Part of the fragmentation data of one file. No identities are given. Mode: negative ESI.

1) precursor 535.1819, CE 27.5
* [59.013:209]
* [71.013:83]
* [73.028:40]
* [85.028:40]
* [87.007:77]
* [89.023:35]
* [101.023:78]
* [117.033:48]
* [145.028:50]
* [160.016:33]
* [161.023:228]
* [163.039:38]
* [167.034:76]
* [175.039:195]
* [188.010:34]
* [189.019:1000]
* [190.025:94]
* [191.034:32]
* [373.259:144]

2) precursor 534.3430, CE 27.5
* [59.012:66]
* [61.987:1000]

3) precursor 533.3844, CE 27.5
* [59.013:1000]
* [473.364:265]
* [474.368:51]

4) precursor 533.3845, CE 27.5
* [59.012:1000]
* [61.987:35]

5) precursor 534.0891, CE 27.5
* [59.013:108]
* [71.012:96]
* [72.992:152]
* [85.028:94]
* [107.013:81]
* [109.028:164]
* [113.023:163]
* [121.028:65]
* [125.023:93]
* [149.024:95]
* [151.003:291]
* [162.019:118]
* [163.003:76]
* [164.034:75]
* [177.018:377]
* [178.998:212]
* [186.019:88]
* [190.014:67]
* [193.013:152]
* [193.035:105]
* [204.029:270]
* [243.030:67]
* [248.020:76]
* [271.025:159]
* [273.040:75]
* [285.039:101]
* [294.041:76]
* [300.027:275]
* [313.035:252]
* [317.028:124]
* [322.036:256]
* [340.046:1000]
* [341.049:110]
* [358.057:568]
* [398.072:153]
* [534.087:82]

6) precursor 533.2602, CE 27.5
* [59.012:1000]
* [61.987:52]
* [71.013:177]
* [73.028:63]
* [85.028:84]
* [89.023:73]
* [99.008:40]
* [101.023:112]
* [101.060:35]
* [109.028:38]
* [113.023:65]
* [119.049:78]
* [123.044:196]
* [153.055:275]
* [160.015:35]
* [161.024:52]
* [161.044:48]
* [162.032:35]
* [163.039:64]
* [165.055:85]
* [175.039:57]
* [180.042:64]
* [181.086:39]
* [195.066:93]
* [209.045:51]
* [209.117:56]
* [225.149:67]
* [227.128:291]
* [300.027:59]
* [301.033:33]
* [315.109:33]
* [337.092:58]
* [371.099:76]
* [489.101:54]
* [515.247:66]
* [533.260:663]

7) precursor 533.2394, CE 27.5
* [133.029:319]
* [135.044:79]
* [161.023:1000]
* [162.027:46]
* [179.034:38]
* [533.239:564]

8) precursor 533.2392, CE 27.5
* [59.013:55]
* [71.012:38]
* [133.029:333]
* [135.044:83]
* [161.023:1000]
* [162.027:51]
* [179.034:38]
* [533.239:630]

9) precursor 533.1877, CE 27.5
* [59.012:171]
* [61.987:32]
* [71.013:118]
* [85.028:42]
* [89.023:126]
* [101.023:77]
* [113.023:33]
* [119.013:51]
* [119.034:36]
* [121.028:53]
* [135.044:34]
* [147.008:31]
* [147.045:37]
* [149.023:396]
* [163.039:47]
* [164.047:314]
* [165.076:93]
* [175.003:394]
* [176.009:33]
* [179.070:35]
* [190.026:1000]
* [191.032:79]
* [205.050:980]
* [206.055:96]
* [208.037:33]
* [221.081:57]
* [223.061:666]
* [224.064:38]
* [265.072:160]
* [325.093:42]
* [533.188:944]

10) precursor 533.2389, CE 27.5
* [59.012:77]
* [71.012:35]
* [117.033:268]
* [119.049:121]
* [145.028:1000]
* [146.032:49]
* [163.039:183]
* [533.236:495]

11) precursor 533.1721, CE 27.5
* [85.028:87]
* [191.055:1000]
* [192.059:41]

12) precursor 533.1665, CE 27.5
* [59.012:613]
* [61.987:117]
* [71.012:269]
* [73.028:102]
* [85.028:89]
* [89.023:136]
* [93.033:145]
* [96.959:160]
* [101.023:148]
* [113.023:102]
* [121.065:108]
* [149.023:120]
* [150.031:77]
* [161.044:87]
* [163.038:63]
* [164.047:162]
* [165.018:75]
* [165.055:595]
* [169.014:63]
* [175.003:235]
* [175.038:72]
* [176.011:323]
* [177.018:67]
* [179.071:56]
* [189.019:68]
* [190.026:683]
* [191.034:476]
* [195.066:71]
* [205.050:763]
* [207.139:56]
* [223.060:166]
* [267.160:209]
* [283.104:139]
* [353.087:147]
* [367.104:503]
* [533.167:1000]

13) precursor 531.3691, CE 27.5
* [59.013:1000]

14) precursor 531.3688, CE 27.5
* [59.012:1000]

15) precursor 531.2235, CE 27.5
* [59.012:208]
* [61.987:50]
* [71.013:188]
* [73.028:73]
* [83.013:32]
* [85.028:76]
* [89.023:88]
* [93.033:31]
* [101.023:129]
* [113.023:85]
* [117.033:199]
* [119.049:596]
* [121.028:40]
* [133.065:128]
* [134.036:63]
* [135.044:46]
* [145.028:896]
* [146.032:39]
* [149.060:506]
* [160.016:110]
* [161.045:56]
* [161.060:348]
* [163.039:681]
* [175.039:206]
* [177.055:91]
* [187.039:43]
* [193.050:222]
* [205.050:458]
* [235.061:474]
* [236.064:33]
* [265.071:1000]
* [266.075:71]
* [325.092:91]
* [337.093:120]
* [355.103:130]
* [399.239:57]

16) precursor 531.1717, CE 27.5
* [59.012:97]
* [71.012:83]
* [89.023:54]
* [101.023:48]
* [131.034:42]
* [149.024:37]
* [159.044:1000]
* [160.047:44]
* [175.003:47]
* [177.055:113]
* [184.000:52]
* [190.027:104]
* [205.050:122]
* [223.060:53]
* [339.108:226]
* [471.150:304]
* [472.154:39]
* [531.171:216]

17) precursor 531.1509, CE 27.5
* [59.012:136]
* [61.987:34]
* [71.013:136]
* [73.028:44]
* [85.028:52]
* [89.023:65]
* [101.023:92]
* [113.023:49]
* [117.033:299]
* [119.049:90]
* [135.029:37]
* [145.029:1000]
* [146.032:46]
* [161.045:47]
* [163.039:134]
* [187.039:46]
* [190.026:54]
* [205.050:87]
* [223.060:46]
* [265.071:67]
* [367.103:119]
* [399.238:56]
* [531.150:60]

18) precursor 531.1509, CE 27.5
* [59.013:435]
* [71.013:445]
* [73.028:92]
* [75.007:598]
* [81.033:102]
* [85.028:136]
* [87.007:325]
* [89.023:161]
* [99.044:88]
* [101.023:205]
* [113.023:113]
* [115.003:491]
* [121.028:157]
* [133.029:348]
* [134.036:86]
* [135.029:1000]
* [135.044:527]
* [145.029:95]
* [149.024:120]
* [160.016:97]
* [161.023:812]
* [161.044:116]
* [163.039:287]
* [175.024:806]
* [175.039:179]
* [177.055:166]
* [179.034:508]
* [221.045:286]
* [251.056:314]
* [269.082:86]
* [281.066:592]
* [341.087:234]
* [383.113:140]
* [411.109:108]
* [413.124:548]
* [531.153:209]

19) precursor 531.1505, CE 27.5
* [132.021:52]
* [134.036:90]
* [145.029:52]
* [149.060:1000]
* [150.063:38]
* [160.016:224]
* [163.039:31]
* [175.039:325]
* [193.050:328]
* [265.072:43]
* [337.093:272]
* [355.103:330]
* [356.106:31]
* [531.154:121]

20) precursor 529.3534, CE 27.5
* [59.012:1000]

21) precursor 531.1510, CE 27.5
* [59.013:755]
* [71.013:808]
* [73.028:219]
* [83.013:71]
* [85.028:272]
* [89.023:668]
* [99.008:154]
* [101.023:518]
* [113.023:287]
* [119.034:132]
* [131.034:265]
* [133.028:90]
* [134.036:186]
* [135.044:143]
* [147.044:79]
* [149.045:221]
* [160.016:144]
* [161.024:218]
* [161.045:278]
* [174.031:178]
* [175.039:1000]
* [176.046:102]
* [179.034:156]
* [191.055:111]
* [191.071:119]
* [193.050:270]
* [235.061:303]
* [237.113:82]
* [251.055:74]
* [251.165:98]
* [265.072:172]
* [281.066:125]
* [295.082:254]
* [369.228:69]
* [399.238:389]
* [413.218:69]

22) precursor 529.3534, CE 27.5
* [59.012:1000]
* [529.355:39]

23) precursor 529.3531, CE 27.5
* [59.012:1000]
* [529.354:35]

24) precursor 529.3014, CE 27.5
* [57.033:30]
* [59.013:189]
* [71.012:223]
* [72.992:73]
* [75.007:198]
* [78.958:24]
* [85.028:273]
* [87.007:93]
* [89.023:53]
* [95.013:65]
* [99.008:116]
* [103.002:33]
* [113.023:353]
* [117.018:25]
* [175.024:48]
* [205.071:30]
* [249.061:94]
* [255.232:127]
* [267.072:96]
* [279.233:719]
* [280.236:70]
* [480.310:84]
* [511.289:28]
* [529.302:1000]

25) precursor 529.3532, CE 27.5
* [59.012:1000]
* [529.354:33]

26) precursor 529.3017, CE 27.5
* [59.012:350]
* [61.987:65]
* [71.013:80]
* [89.023:72]
* [101.023:76]
* [113.023:41]
* [161.045:39]
* [195.138:101]
* [223.133:52]
* [253.093:312]
* [275.201:60]
* [293.212:1000]
* [294.215:88]

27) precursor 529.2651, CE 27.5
* [58.005:33]
* [59.012:736]
* [69.033:71]
* [71.012:763]
* [72.992:48]
* [73.028:148]
* [75.007:41]
* [81.033:37]
* [83.013:43]
* [85.028:71]
* [89.023:1000]
* [95.012:32]
* [97.028:122]
* [99.008:241]
* [101.023:329]
* [113.023:76]
* [115.039:60]
* [125.023:417]
* [131.034:136]
* [143.034:44]
* [149.045:316]
* [191.055:122]
* [233.066:235]
* [235.170:194]
* [277.181:37]
* [289.181:40]
* [293.088:320]

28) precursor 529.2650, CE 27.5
* [59.012:151]
* [71.012:192]
* [89.023:245]
* [101.023:54]
* [113.023:31]
* [125.023:101]
* [131.034:49]
* [149.044:53]
* [235.170:1000]
* [236.173:88]
* [293.088:43]

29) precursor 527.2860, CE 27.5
* [57.033:34]
* [59.013:206]
* [71.013:225]
* [72.992:77]
* [75.007:201]
* [85.028:284]
* [87.007:95]
* [89.023:63]
* [95.013:73]
* [99.008:120]
* [103.003:28]
* [113.023:399]
* [115.003:24]
* [117.018:29]
* [129.018:23]
* [175.024:49]
* [205.071:39]
* [249.061:87]
* [267.072:111]
* [277.217:667]
* [278.220:68]
* [509.275:33]
* [527.285:1000]

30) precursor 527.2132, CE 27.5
* [59.012:137]
* [109.028:91]
* [109.065:41]
* [119.049:44]
* [120.995:35]
* [121.028:65]
* [135.044:65]
* [137.060:323]
* [181.050:1000]
* [182.053:45]
* [289.072:54]
* [343.103:221]
* [527.214:125]

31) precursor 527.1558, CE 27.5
* [59.013:87]
* [61.987:48]
* [71.012:68]
* [89.023:35]
* [101.023:34]
* [119.013:37]
* [145.029:98]
* [149.023:126]
* [150.031:35]
* [158.036:1000]
* [159.044:362]
* [164.047:89]
* [165.019:32]
* [173.024:44]
* [175.003:222]
* [176.010:138]
* [190.026:629]
* [191.034:272]
* [201.055:120]
* [205.050:611]
* [206.054:49]
* [209.045:34]
* [213.055:59]
* [223.060:105]
* [325.093:39]
* [353.088:254]
* [367.103:324]
* [368.105:32]
* [527.155:669]

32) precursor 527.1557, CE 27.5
* [59.012:72]
* [61.987:48]
* [71.013:46]
* [83.013:35]
* [89.023:56]
* [107.013:32]
* [125.023:315]
* [151.003:84]
* [161.023:34]
* [161.060:62]
* [175.039:49]
* [187.039:114]
* [189.019:55]
* [192.006:263]
* [193.013:63]
* [205.014:74]
* [215.034:35]
* [218.022:37]
* [233.154:336]
* [287.091:31]
* [293.088:35]
* [313.073:53]
* [315.088:253]
* [329.044:101]
* [330.110:56]
* [346.048:142]
* [347.055:153]
* [358.106:190]
* [365.066:32]
* [365.175:31]
* [430.090:1000]
* [431.094:124]
* [491.135:317]
* [492.138:58]
* [527.155:31]

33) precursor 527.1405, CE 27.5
* [59.012:84]
* [71.013:108]
* [85.028:76]
* [89.023:64]
* [101.023:84]
* [107.013:85]
* [111.008:70]
* [113.023:55]
* [123.008:225]
* [125.023:526]
* [139.003:105]
* [140.010:79]
* [149.024:72]
* [150.031:227]
* [151.003:172]
* [151.039:49]
* [165.055:192]
* [168.006:156]
* [169.013:900]
* [183.029:83]
* [191.056:64]
* [201.112:50]
* [211.025:70]
* [225.040:75]
* [271.046:43]
* [283.104:89]
* [285.061:109]
* [291.065:64]
* [293.046:57]
* [300.999:90]
* [313.056:220]
* [385.078:117]
* [479.120:873]
* [480.120:106]
* [509.129:178]
* [527.140:1000]

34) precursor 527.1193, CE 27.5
* [59.013:165]
* [61.987:664]
* [63.991:95]
* [71.013:123]
* [73.028:50]
* [85.028:33]
* [89.023:166]
* [95.049:31]
* [99.008:53]
* [101.023:83]
* [113.023:38]
* [149.045:94]
* [160.016:38]
* [161.024:188]
* [174.032:97]
* [175.039:75]
* [188.011:50]
* [189.019:1000]
* [190.026:104]
* [202.026:39]
* [218.022:221]
* [365.066:37]
* [365.196:48]
* [527.120:141]

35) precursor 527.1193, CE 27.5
* [59.013:165]
* [61.987:664]
* [63.991:95]
* [71.013:123]
* [73.028:50]
* [85.028:33]
* [89.023:166]
* [95.049:31]
* [99.008:53]
* [101.023:83]
* [113.023:38]
* [149.045:94]
* [160.016:38]
* [161.024:188]
* [174.032:97]
* [175.039:75]
* [188.011:50]
* [189.019:1000]
* [190.026:104]
* [202.026:39]
* [218.022:221]
* [365.066:37]
* [365.196:48]
* [527.120:141]

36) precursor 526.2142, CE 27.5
* [61.987:1000]
* [135.044:56]
* [139.039:32]
* [191.055:46]

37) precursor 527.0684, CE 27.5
* [71.013:103]
* [72.992:86]
* [85.028:86]
* [95.013:119]
* [107.012:86]
* [109.028:321]
* [111.008:107]
* [113.024:115]
* [123.008:159]
* [125.023:217]
* [137.024:113]
* [139.003:167]
* [151.003:504]
* [152.011:133]
* [153.018:238]
* [163.003:359]
* [166.998:124]
* [169.014:177]
* [178.998:397]
* [181.014:127]
* [193.034:100]
* [194.993:84]
* [199.039:84]
* [206.993:104]
* [209.009:277]
* [215.034:94]
* [243.030:98]
* [271.024:220]
* [287.019:144]
* [289.037:130]
* [315.014:185]
* [316.021:101]
* [317.030:1000]
* [318.033:94]
* [333.025:364]
* [352.046:99]

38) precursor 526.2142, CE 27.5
* [61.987:1000]
* [300.027:32]
* [463.084:31]

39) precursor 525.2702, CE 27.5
* [59.012:67]
* [61.987:32]
* [69.033:86]
* [71.012:44]
* [83.049:71]
* [123.080:34]
* [125.096:58]
* [151.112:58]
* [161.096:108]
* [163.112:60]
* [165.128:36]
* [179.107:313]
* [197.117:1000]
* [198.121:52]
* [209.118:777]
* [210.121:41]
* [223.097:54]
* [227.128:108]
* [241.108:146]
* [297.134:86]
* [315.145:235]
* [525.270:967]

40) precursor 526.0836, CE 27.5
* [59.012:71]
* [61.987:603]
* [71.013:68]
* [85.028:54]
* [93.033:54]
* [101.023:39]
* [119.049:48]
* [135.044:36]
* [137.023:32]
* [151.003:115]
* [161.024:65]
* [163.039:52]
* [178.997:64]
* [181.050:126]
* [191.056:157]
* [192.059:35]
* [243.030:79]
* [255.030:181]
* [271.025:456]
* [272.028:48]
* [293.046:44]
* [300.027:878]
* [301.034:350]
* [307.060:38]
* [308.065:59]
* [316.022:134]
* [317.031:31]
* [333.041:47]
* [333.191:46]
* [334.046:126]
* [343.102:35]
* [352.057:86]
* [463.088:1000]
* [464.091:121]

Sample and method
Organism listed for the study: Carya illinoinensis
Acquired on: Q Exactive
Study: Reference metabolome of Carya illinoinensis, several tissues, redundant spectra removed
